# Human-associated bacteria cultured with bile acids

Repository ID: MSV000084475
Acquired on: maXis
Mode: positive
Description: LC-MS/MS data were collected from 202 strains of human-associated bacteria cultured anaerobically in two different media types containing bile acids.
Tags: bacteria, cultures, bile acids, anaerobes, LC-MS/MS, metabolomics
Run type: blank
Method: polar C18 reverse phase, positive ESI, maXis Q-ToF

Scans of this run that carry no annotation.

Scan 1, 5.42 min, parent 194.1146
107.0481: 5805
115.0056: 466
126.9653: 478
135.0431: 9999
136.0495: 1119
136.9349: 525
138.0891: 420
138.1126: 559
148.8974: 443
149.0447: 676
151.9827: 373
170.9147: 315
177.9113: 396
180.9103: 326
191.1467: 478

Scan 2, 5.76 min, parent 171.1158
81.0685: 1049
88.9047: 1071
88.9500: 446
90.9023: 9999
99.0017: 1116
99.0958: 848
118.9087: 1608
124.0050: 1183
131.9283: 737
133.0547: 1205
134.9435: 1138
148.9712: 804
167.0780: 1138

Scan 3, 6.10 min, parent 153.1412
84.9587: 929
90.9452: 973
96.0796: 796
106.0345: 1017
108.9126: 464
111.0900: 1261
114.0939: 708
123.0914: 686
125.1074: 1305
127.0875: 686
134.9426: 553
153.1386: 9999

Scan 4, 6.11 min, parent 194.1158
79.0532: 421
85.9460: 881
90.9017: 728
92.8999: 862
94.0615: 843
106.0651: 939
107.0488: 3237
108.0525: 651
134.8913: 632
135.0443: 9999
136.0492: 1283
151.0558: 594
160.9101: 1207
169.0136: 785
183.9127: 594
186.9282: 690
187.0696: 785
194.1173: 1149

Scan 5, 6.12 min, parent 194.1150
79.0565: 859
84.9596: 859
90.9427: 922
92.9002: 734
100.9322: 650
107.0479: 4780
131.9259: 859
135.0437: 9999
136.0464: 1257
136.9576: 755
145.0214: 1132
149.0567: 713
162.8964: 629
166.9453: 713
168.0535: 818
190.9296: 818
194.1176: 1048

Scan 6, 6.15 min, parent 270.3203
80.9444: 1188
85.1019: 1156
115.9662: 1749
131.0877: 1406
133.9690: 1188
153.0878: 1250
160.8629: 1344
177.1116: 1250
181.1018: 1593
184.2114: 1344
186.2208: 9999
189.9803: 1469
199.0547: 1937
203.0179: 1250
216.0292: 1749
227.1023: 1156
236.9166: 1657
242.2439: 1218

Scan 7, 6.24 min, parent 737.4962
114.9608: 587
115.9627: 1133
128.9532: 911
170.8745: 648
178.9334: 668
184.0741: 9999
185.0765: 2247
236.8237: 587
244.8840: 587
285.1372: 648
301.0114: 597
339.9988: 678
353.1255: 577
353.1545: 638
376.8392: 577
413.9200: 638
476.4803: 698
737.4973: 5756

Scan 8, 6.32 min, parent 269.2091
83.0865: 1971
102.1262: 3098
118.9407: 3027
169.0397: 2956
174.9063: 2888
186.1177: 3449
186.2190: 9999
187.2247: 2113
209.0293: 2534
213.1349: 2676
226.9532: 2746
259.1015: 2746
263.1004: 1409
264.1161: 3169

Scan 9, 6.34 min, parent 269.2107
81.0705: 2023
83.0831: 2303
93.0661: 2191
96.0824: 2978
116.9334: 2697
140.9473: 1517
147.0806: 2697
149.1336: 2247
156.8882: 2585
184.2069: 2135
186.2215: 9999
194.0448: 1910
196.1321: 2191
200.1062: 1742
203.8888: 2359
226.0132: 1966
233.0916: 1910
260.1123: 2135

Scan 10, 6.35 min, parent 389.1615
91.0542: 4133
161.0137: 1248
167.0849: 729
211.0253: 3938
212.9097: 778
229.0385: 5605
230.0264: 762
247.0470: 9999
248.0507: 2042
271.0281: 778
274.8090: 908
287.0557: 5283
289.0486: 2285
305.0687: 2447
323.0699: 1523
325.0739: 1588
350.1364: 826
373.2201: 810

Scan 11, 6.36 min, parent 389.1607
91.0533: 4177
92.0581: 778
154.9993: 733
211.0256: 4790
212.0291: 878
229.0341: 6166
230.0330: 1067
247.0446: 9999
249.0450: 1055
269.0512: 2123
287.0587: 4221
289.0498: 978
305.0656: 1999
306.0675: 1089
323.0775: 5122
324.0806: 1344
325.0749: 856
331.1957: 733

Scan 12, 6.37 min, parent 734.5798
115.9604: 1069
124.9994: 2157
184.0748: 9999
184.8903: 726
185.9875: 766
252.0198: 645
337.1693: 806
360.1450: 826
380.1989: 726
407.1021: 766
437.1815: 806
475.0665: 907
489.1895: 806
515.0128: 927
534.9807: 645
551.5441: 705
641.8884: 1048
669.0670: 968

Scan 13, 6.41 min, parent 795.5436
86.0945: 681
115.9637: 1416
184.0727: 842
227.9533: 806
252.9551: 896
265.0983: 752
293.0584: 699
312.2881: 1200
517.2330: 771
521.2164: 716
521.2788: 932
525.2800: 735
538.5182: 5141
539.5366: 1219
540.0984: 1039
693.2940: 752
793.4939: 1577
795.5407: 9999

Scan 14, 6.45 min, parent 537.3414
80.9466: 1020
152.0849: 612
184.8855: 760
203.0657: 742
205.1715: 705
220.0045: 687
240.0963: 835
286.0143: 853
317.2208: 723
332.8601: 668
347.1122: 538
360.8918: 501
393.2191: 835
404.7911: 946
421.2430: 705
490.1128: 594
535.2999: 630
537.3354: 9999

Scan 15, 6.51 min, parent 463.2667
107.0835: 647
133.1034: 1119
165.1597: 682
181.0248: 629
184.0693: 664
184.9512: 857
198.0411: 716
215.0888: 716
260.0523: 787
300.0121: 647
359.2332: 716
359.9272: 769
386.8124: 839
401.2857: 682
421.2558: 804
425.2107: 664
460.3556: 1066
463.2647: 9999

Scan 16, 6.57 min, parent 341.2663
85.1046: 825
93.0699: 619
109.0628: 486
111.0800: 589
114.0908: 545
127.0587: 751
128.1427: 604
135.1176: 751
149.1349: 736
164.9256: 663
174.9384: 987
190.9867: 663
214.0100: 574
223.0757: 648
313.8159: 574
319.8375: 633
325.1742: 1267
341.2655: 9999

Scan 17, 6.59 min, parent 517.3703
90.9738: 515
126.0637: 749
133.9717: 484
184.0756: 499
250.0027: 561
255.1642: 718
272.9503: 499
301.0607: 842
305.2340: 515
333.2803: 515
347.9947: 1295
360.8975: 687
384.0078: 577
397.1555: 718
484.1119: 577
515.2898: 733
515.3556: 624
517.3707: 9999

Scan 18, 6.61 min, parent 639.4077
178.9038: 411
195.0982: 329
260.0055: 411
300.1594: 338
308.8208: 447
347.1788: 356
348.8783: 374
357.1385: 411
409.0611: 393
413.2646: 393
453.8240: 393
515.0424: 384
518.8126: 329
523.5880: 402
548.0836: 347
553.3011: 566
635.7435: 411
639.4053: 9999

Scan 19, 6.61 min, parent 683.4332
178.9023: 632
203.9510: 713
232.0575: 1005
237.1099: 697
247.0854: 616
265.1534: 810
343.2526: 843
355.2606: 648
422.9988: 729
436.2326: 632
488.2818: 648
490.2738: 535
499.1621: 600
552.0791: 826
566.2511: 551
602.0656: 535
681.4513: 680
683.4269: 9999

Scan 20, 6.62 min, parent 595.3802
113.0593: 436
117.0309: 424
221.1132: 449
221.1846: 400
278.1438: 497
299.0558: 824
317.1220: 400
329.1769: 473
343.2312: 424
410.1370: 691
433.2855: 400
434.3008: 388
487.1402: 388
566.0687: 460
579.5063: 436
593.3250: 460
593.4011: 449
595.3828: 9999

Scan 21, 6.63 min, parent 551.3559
85.0621: 582
123.0828: 849
139.0361: 535
147.1190: 535
208.0739: 1037
209.0816: 519
233.1543: 691
243.0669: 644
259.1119: 613
261.0518: 629
266.9700: 707
331.2143: 660
413.0948: 550
434.0867: 818
435.9883: 691
466.2448: 676
484.7508: 535
551.3564: 9999

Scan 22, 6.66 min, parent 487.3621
80.9695: 462
85.0661: 726
85.0996: 515
86.0962: 700
196.9212: 594
208.9406: 766
228.2464: 766
231.0245: 568
233.0447: 581
245.1560: 528
283.2608: 991
321.2376: 1110
359.2527: 502
368.0567: 766
374.7079: 542
431.0361: 542
484.4909: 594
487.3636: 9999

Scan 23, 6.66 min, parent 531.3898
80.9472: 375
95.0855: 610
140.0654: 633
151.1113: 481
156.9477: 375
235.9390: 446
250.8818: 516
268.8516: 621
281.1503: 375
289.1366: 375
297.0448: 270
319.1540: 446
384.2157: 504
440.7136: 328
460.9466: 399
490.1413: 340
491.2670: 363
531.3859: 9999

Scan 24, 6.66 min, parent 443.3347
163.0773: 583
184.2074: 345
184.8889: 440
193.0502: 369
208.1244: 381
231.1763: 547
307.0349: 547
331.1108: 309
331.8587: 476
357.2361: 369
385.2205: 357
405.2578: 357
427.0341: 476
441.2472: 298
441.3151: 655
443.3340: 9999

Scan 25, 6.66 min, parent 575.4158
128.9528: 745
140.0722: 980
146.9529: 647
261.0877: 647
275.9584: 804
280.8935: 1078
282.2820: 745
293.1721: 666
343.2151: 1274
346.7751: 686
404.2287: 941
441.2911: 902
443.1390: 666
473.1454: 941
479.0332: 706
572.0543: 1078
573.4044: 666
575.4117: 9999

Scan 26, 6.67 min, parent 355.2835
77.0052: 1263
96.9937: 1459
97.0445: 1323
101.0430: 1158
101.0599: 812
112.9877: 947
115.0614: 917
118.0357: 962
119.0513: 1022
135.0665: 872
139.0607: 737
153.0809: 782
167.1407: 902
193.0175: 767
272.8868: 1053
283.2717: 737
313.2171: 782
355.2796: 9999

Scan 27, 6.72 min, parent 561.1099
80.9435: 884
116.9731: 1100
123.0813: 1002
142.8602: 707
146.0252: 707
165.0289: 806
165.0872: 688
216.9304: 825
289.1263: 766
298.0886: 943
300.0594: 825
343.9501: 825
390.2702: 609
516.3300: 727
559.1245: 707
559.3914: 884
559.5206: 589
561.1091: 9999

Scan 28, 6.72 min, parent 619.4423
204.9731: 1248
245.9355: 946
289.9481: 1787
291.9396: 1196
331.9543: 1130
351.9661: 1313
352.9547: 1525
393.9757: 1931
395.9684: 1209
413.9838: 1669
415.9703: 3061
455.9902: 2968
476.0028: 1643
477.9865: 4692
478.9879: 972
540.0048: 9936
558.0168: 3547
619.4368: 9999

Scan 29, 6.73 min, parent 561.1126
90.9781: 1549
112.9994: 1102
184.8902: 945
207.2053: 971
223.0685: 1654
224.0597: 1260
226.9528: 1444
282.2850: 945
284.1081: 971
288.0911: 1102
337.1380: 1023
383.7515: 945
403.2389: 997
421.9979: 1470
430.0110: 1076
531.8834: 1470
559.5029: 1050
561.1120: 9999

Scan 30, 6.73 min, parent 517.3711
109.0699: 780
120.0683: 525
137.1358: 764
179.9195: 764
182.9156: 605
196.9212: 701
225.0487: 1385
234.9337: 892
252.8787: 430
283.2659: 525
284.2563: 605
342.0733: 494
347.1018: 621
381.2960: 557
404.2319: 669
405.2660: 557
512.4125: 478
517.3713: 9999

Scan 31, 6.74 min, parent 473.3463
80.9469: 826
90.9734: 413
95.0852: 638
143.0037: 488
192.9247: 438
198.9954: 313
201.0421: 550
218.1224: 363
273.9143: 475
289.0872: 375
295.1239: 538
345.7890: 550
348.2584: 400
353.2058: 438
377.2587: 300
429.2300: 438
471.3276: 751
473.3446: 9999

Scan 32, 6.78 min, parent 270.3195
102.1227: 949
145.1050: 503
152.1409: 633
160.9846: 614
167.0679: 633
184.2075: 819
186.2216: 9999
187.2290: 2420
188.9112: 409
194.1907: 744
201.8617: 949
227.1531: 651
228.1262: 596
228.1559: 614
230.1384: 1006
231.1167: 856
255.0460: 540
255.2428: 689

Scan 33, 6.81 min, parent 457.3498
135.1137: 741
169.0815: 657
170.9590: 623
182.0941: 825
184.8877: 2306
199.0806: 909
206.8981: 707
212.1990: 774
213.2086: 892
215.1377: 589
233.0843: 623
264.0946: 606
273.7309: 859
284.1530: 825
374.3788: 757
444.3662: 892
454.1624: 842
457.3496: 9999

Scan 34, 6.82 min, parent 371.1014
91.0570: 3991
167.0523: 1903
180.0022: 1345
267.0004: 5429
268.9804: 3967
269.9744: 1207
281.0504: 1345
285.0100: 9999
285.2210: 1647
286.0130: 2042
287.0048: 3574
288.0146: 1114
299.0652: 1671
299.1645: 1276
300.0637: 2968
301.0609: 1137
309.3238: 1137
369.2964: 8236

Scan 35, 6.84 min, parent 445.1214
90.9762: 1825
109.1041: 859
110.1033: 715
137.0937: 715
147.9110: 662
149.0462: 1699
151.0797: 1055
167.0547: 680
184.8886: 876
207.0290: 680
225.0464: 1521
242.9396: 1323
256.2568: 734
341.0172: 1199
356.3014: 805
360.0304: 3042
443.2961: 1968
443.3336: 9999

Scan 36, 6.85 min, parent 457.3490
80.9490: 1200
120.9845: 1247
121.1039: 1553
123.0441: 1694
151.0844: 1059
163.1480: 941
176.1054: 1317
180.9983: 988
184.8937: 917
199.0349: 1082
199.0972: 1059
212.1944: 1012
240.2236: 1271
252.9749: 988
330.8522: 988
401.2924: 965
455.2161: 1012
457.3476: 9999

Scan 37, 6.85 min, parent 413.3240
105.0718: 942
133.0696: 1546
149.1316: 673
166.9838: 740
185.1201: 829
264.2692: 740
265.0887: 1076
277.1550: 1188
284.8201: 1031
287.1391: 986
289.1699: 852
328.1741: 762
329.0395: 650
330.1858: 964
343.2140: 1099
344.2200: 785
411.0942: 762
413.3268: 9999

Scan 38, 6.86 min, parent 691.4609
170.1349: 1293
185.8948: 1477
216.9208: 1583
218.9183: 2639
226.9510: 1504
317.1756: 1293
320.8683: 1161
333.2867: 1293
343.2136: 1055
421.0440: 1081
444.2714: 1161
454.9005: 1081
486.1218: 1293
502.4976: 1187
508.1240: 1345
551.5202: 1135
689.6335: 1662
691.4636: 9999

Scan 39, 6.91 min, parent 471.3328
80.9480: 722
119.0578: 743
158.9658: 1104
195.0675: 785
200.9517: 1040
207.0593: 1167
208.9179: 998
240.2335: 1252
243.9810: 1083
246.0441: 892
247.1738: 828
307.2681: 955
313.2717: 764
324.9725: 764
343.2286: 828
361.2377: 743
469.4856: 722
471.3268: 9999

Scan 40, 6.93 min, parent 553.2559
90.9773: 1141
128.9535: 1220
137.0469: 1194
207.1040: 1114
216.9209: 1406
270.9522: 1617
283.2690: 2334
289.2707: 1326
311.2919: 1220
355.0763: 2387
384.2013: 1671
409.2405: 1379
439.1195: 1220
550.3227: 1141
550.3772: 1723
551.3751: 1326
551.6534: 1485
553.2542: 9999

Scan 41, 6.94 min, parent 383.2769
84.0640: 555
93.0706: 1054
123.0420: 638
147.0828: 679
176.9803: 499
184.8940: 638
190.9990: 527
195.0967: 568
195.9793: 555
197.0765: 541
206.9911: 957
251.1272: 804
301.1251: 583
305.1431: 583
315.1526: 707
381.1687: 666
381.2583: 555
383.2746: 9999

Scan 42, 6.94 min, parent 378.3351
81.0727: 676
85.1044: 1120
143.1063: 972
167.0335: 951
183.0382: 994
229.0329: 1099
248.9997: 1015
261.2521: 740
317.0364: 740
319.2626: 930
331.2362: 782
340.2218: 529
341.3476: 486
343.2238: 740
360.0234: 634
378.3345: 9999

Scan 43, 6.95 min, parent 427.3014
80.9486: 328
90.9748: 511
135.0248: 347
172.0212: 356
195.1723: 392
206.8924: 456
213.1124: 356
226.9571: 438
229.0368: 456
259.0857: 447
301.1320: 347
315.1239: 684
327.2699: 584
352.2284: 356
389.1135: 365
397.3889: 337
425.2862: 2162
427.3043: 9999

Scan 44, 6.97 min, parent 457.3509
117.9602: 1111
119.9464: 867
135.0777: 1000
163.1482: 778
172.0865: 867
179.0711: 711
184.8907: 1600
240.2299: 733
252.0861: 845
329.2449: 1000
361.7690: 733
391.2233: 911
403.3257: 778
414.3102: 733
417.2046: 711
418.2102: 778
455.3382: 822
457.3509: 9999

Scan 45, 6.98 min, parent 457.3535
88.0717: 876
166.0591: 838
195.0419: 629
195.1017: 724
249.0072: 838
252.8703: 781
313.1414: 571
316.1598: 705
317.0965: 457
322.0697: 1086
329.1407: 781
357.1434: 514
380.2844: 648
417.3123: 724
418.1098: 743
443.3530: 762
454.3615: 762
457.3493: 9999

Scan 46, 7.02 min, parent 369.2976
80.9476: 570
83.9303: 790
90.9777: 2481
104.9799: 643
131.0851: 717
148.9806: 423
158.9680: 533
161.1367: 662
167.0278: 625
184.8888: 2297
186.8824: 533
197.0817: 515
246.1127: 717
327.2672: 625
356.0901: 680
369.2971: 9999
